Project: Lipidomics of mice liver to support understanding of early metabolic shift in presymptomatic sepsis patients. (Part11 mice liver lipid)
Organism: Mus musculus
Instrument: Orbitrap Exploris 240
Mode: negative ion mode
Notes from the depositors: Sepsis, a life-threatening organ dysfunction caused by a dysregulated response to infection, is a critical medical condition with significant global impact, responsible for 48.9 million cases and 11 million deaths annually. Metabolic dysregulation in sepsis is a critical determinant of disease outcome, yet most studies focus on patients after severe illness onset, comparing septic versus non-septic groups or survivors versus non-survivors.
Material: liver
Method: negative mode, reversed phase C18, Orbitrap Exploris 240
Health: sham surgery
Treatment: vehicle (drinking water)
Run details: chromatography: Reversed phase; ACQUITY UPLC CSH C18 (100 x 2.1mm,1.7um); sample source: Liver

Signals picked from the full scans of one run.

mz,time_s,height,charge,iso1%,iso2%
965.158,349,2.8e5,1,71,72
1028.049,350,1.2e6,1,84,98
1020.018,350,8.1e5,1,57,51
1018.020,350,5.1e5,1,95,-
1038.078,350,4.4e5,1,87,81
808.513,350,3.2e5,1,45,-
741.154,351,3.2e5,1,71,-
778.044,352,8.2e5,1,63,102
788.073,352,6.0e5,1,66,89
782.041,352,4.1e5,1,41,20
770.013,352,3.2e5,1,68,63
768.015,352,2.1e5,1,72,-
927.521,352,1.8e5,-,-,-
798.101,352,1.8e5,1,70,43
893.093,352,1.5e5,-,-,-
819.131,353,2.1e5,1,56,-
836.544,354,6.4e5,1,59,19
894.082,355,1.9e5,-,-,-
939.161,355,1.0e6,1,79,78
868.531,356,1.2e6,1,56,19
936.517,356,4.3e5,1,45,-
903.116,356,3.2e5,-,-,-
831.112,357,1.2e6,1,62,76
890.060,357,9.6e5,1,35,-
802.122,357,6.0e5,-,-,-
905.113,357,4.9e5,1,87,61
998.489,357,4.4e5,1,41,-
931.505,357,3.3e5,1,30,-
828.153,357,2.8e5,1,63,-
916.019,357,2.6e5,1,88,71
891.009,357,2.0e5,1,88,72
827.060,357,2.0e5,-,-,-
914.016,357,1.5e5,2,95,-
931.012,357,1.5e5,-,-,-
1487.286,357,8.4e5,1,146,-
815.140,357,6.2e5,1,61,-
909.088,357,5.5e5,1,74,67
790.516,357,4.1e5,1,72,52
653.088,357,2.0e5,-,-,-
877.115,357,1.9e5,-,-,-
876.036,357,1.8e5,1,68,-
817.534,357,1.8e5,-,-,-
671.099,358,6.1e5,1,55,46
833.035,358,4.6e5,1,67,70
915.019,358,2.7e5,-,-,-
904.115,358,2.4e5,-,-,-
325.184,358,2.4e5,-,-,-
852.505,358,2.2e5,1,63,-
928.013,358,2.2e5,1,86,89
858.502,358,2.1e5,-,-,-
654.088,358,1.8e5,-,-,-
930.501,359,6.5e5,-,-,-
836.032,359,2.4e5,1,67,-
1066.475,359,1.9e5,-,-,-
938.043,359,1.7e5,1,80,-
988.461,359,1.6e5,-,-,-
826.061,359,2.2e5,-,-,-
927.092,359,2.1e5,-,-,-
830.153,359,1.4e5,1,80,-
249.978,360,3.2e5,-,-,-
205.840,360,1.5e5,-,-,-
221.025,361,6.8e5,-,-,-
1069.101,361,2.5e5,1,93,-
231.932,361,1.6e5,-,-,-
953.121,362,9.7e5,1,86,88
817.150,362,9.3e5,1,73,51
856.040,362,4.7e5,-,-,-
840.530,362,3.7e5,-,-,-
854.495,362,3.3e5,-,-,-
855.045,362,3.2e5,-,-,-
878.123,362,2.4e5,-,-,-
918.546,363,9.6e5,1,57,-
866.069,363,7.4e5,-,-,-
876.098,363,3.5e5,-,-,-
775.203,363,3.2e5,-,-,-
981.521,363,3.1e5,-,-,-
829.114,363,2.1e5,-,-,-
1116.494,363,1.9e5,-,-,-
685.171,364,5.7e5,-,-,-
1048.505,364,3.7e5,1,51,-
828.563,364,1.7e5,-,-,-
683.172,364,1.2e6,-,-,-
971.101,364,6.3e5,-,-,-
639.126,364,4.2e5,1,60,-
980.516,365,7.5e5,-,-,-
567.087,365,6.4e5,1,43,-
773.205,365,6.0e5,1,52,-
919.182,365,4.6e5,-,-,-
853.569,365,4.3e5,-,-,-
954.178,365,2.9e5,-,-,-
999.161,366,8.9e5,-,-,-
227.494,366,4.5e5,-,-,-
862.558,366,6.1e5,-,-,-
201.071,367,1.3e6,-,-,-
873.180,367,1.2e6,1,39,-
970.099,367,1.0e6,-,-,-
203.074,367,9.5e5,-,-,-
655.157,367,5.7e5,-,-,-
992.190,367,4.0e5,-,-,-
219.557,367,3.5e5,-,-,-
299.044,368,9.7e5,-,-,-
989.208,368,8.4e5,1,78,63
912.194,368,7.7e5,-,-,-
804.478,368,4.8e5,-,-,-
1000.159,368,4.7e5,-,-,-
219.307,368,4.1e5,-,-,-
859.532,368,1.1e6,1,51,-
998.161,368,8.3e5,-,-,-
974.096,368,4.8e5,-,-,-
227.492,368,4.6e5,-,-,-
1003.092,368,4.5e5,-,-,-
1005.092,368,4.3e5,-,-,-
993.096,368,4.1e5,-,-,-
803.104,369,1.2e6,1,72,84
902.215,369,8.2e5,-,-,-
913.192,369,8.1e5,1,52,-
911.194,369,7.0e5,-,-,-
243.053,369,6.0e5,-,-,-
991.099,369,5.2e5,-,-,-
960.136,369,4.4e5,-,-,-
311.169,369,4.3e5,-,-,-
219.807,369,2.6e5,-,-,-
945.203,370,1.4e6,1,87,-
745.503,370,9.1e5,1,51,-
1017.161,370,4.6e5,-,-,-
1015.167,370,4.1e5,-,-,-
434.871,370,4.1e5,-,-,-
760.492,370,1.1e6,-,-,-
997.161,370,9.6e5,-,-,-
931.134,370,8.4e5,1,67,-
975.099,370,5.7e5,-,-,-
378.918,370,2.8e5,-,-,-
921.179,371,5.9e5,-,-,-
991.189,371,4.3e5,-,-,-
372.901,371,3.9e5,-,-,-
288.936,371,3.8e5,-,-,-
921.103,371,3.3e5,-,-,-
508.875,371,3.1e5,-,-,-
961.071,372,8.6e5,-,-,-
1009.144,372,3.3e5,-,-,-
981.082,372,3.1e5,-,-,-
865.162,372,3.0e5,-,-,-
325.184,372,1.9e5,-,-,-
979.080,373,3.0e5,-,-,-
1019.086,373,2.1e5,-,-,-
769.148,375,3.7e5,-,-,-
994.047,375,2.5e5,-,-,-
742.155,375,5.9e5,-,-,-
639.127,376,1.4e6,-,-,-
730.094,376,6.7e5,-,-,-
743.149,376,5.5e5,-,-,-
768.188,376,4.7e5,1,56,70
843.149,376,3.2e5,-,-,-
389.076,376,2.9e5,-,-,-
756.175,377,7.8e5,-,-,-
768.096,377,2.5e5,-,-,-
765.096,377,2.4e5,-,-,-
771.146,377,9.6e5,1,57,65
641.126,377,7.1e5,1,43,-
773.068,377,4.7e5,1,58,76
417.071,377,4.3e5,-,-,-
684.133,377,3.7e5,-,-,-
781.068,377,2.5e5,-,-,-
1367.351,378,1.2e6,-,-,-
755.175,378,9.6e5,-,-,-
640.128,378,9.2e5,-,-,-
757.173,378,6.9e5,-,-,-
1372.350,378,6.6e5,-,-,-
748.492,378,6.3e5,-,-,-
816.531,378,6.2e5,1,39,-
849.119,378,5.0e5,-,-,-
804.103,378,4.9e5,-,-,-
851.120,378,4.7e5,-,-,-
878.522,378,4.0e5,-,-,-
962.534,378,3.8e5,-,-,-
567.088,378,3.8e5,-,-,-
815.192,378,2.0e5,-,-,-
965.079,378,1.8e5,-,-,-
956.517,379,9.3e5,1,49,-
813.192,379,6.4e5,-,-,-
850.121,379,5.0e5,-,-,-
806.104,379,4.0e5,-,-,-
754.178,379,3.3e5,-,-,-
885.551,379,5.6e5,-,-,-
1024.505,379,4.8e5,1,84,-
599.117,379,4.8e5,-,-,-
963.539,379,4.2e5,-,-,-
812.545,380,6.2e5,1,50,-
871.533,380,5.2e5,1,58,-
962.075,380,4.4e5,1,88,83
655.068,380,3.8e5,-,-,-
952.052,381,5.6e5,1,72,-
930.133,381,4.0e5,-,-,-
745.116,381,3.1e5,1,76,-
944.021,381,2.9e5,-,-,-
807.102,381,2.4e5,-,-,-
818.531,381,2.2e5,-,-,-
248.900,381,1.5e5,-,-,-
803.100,381,6.9e5,-,-,-
1010.127,381,6.4e5,1,73,43
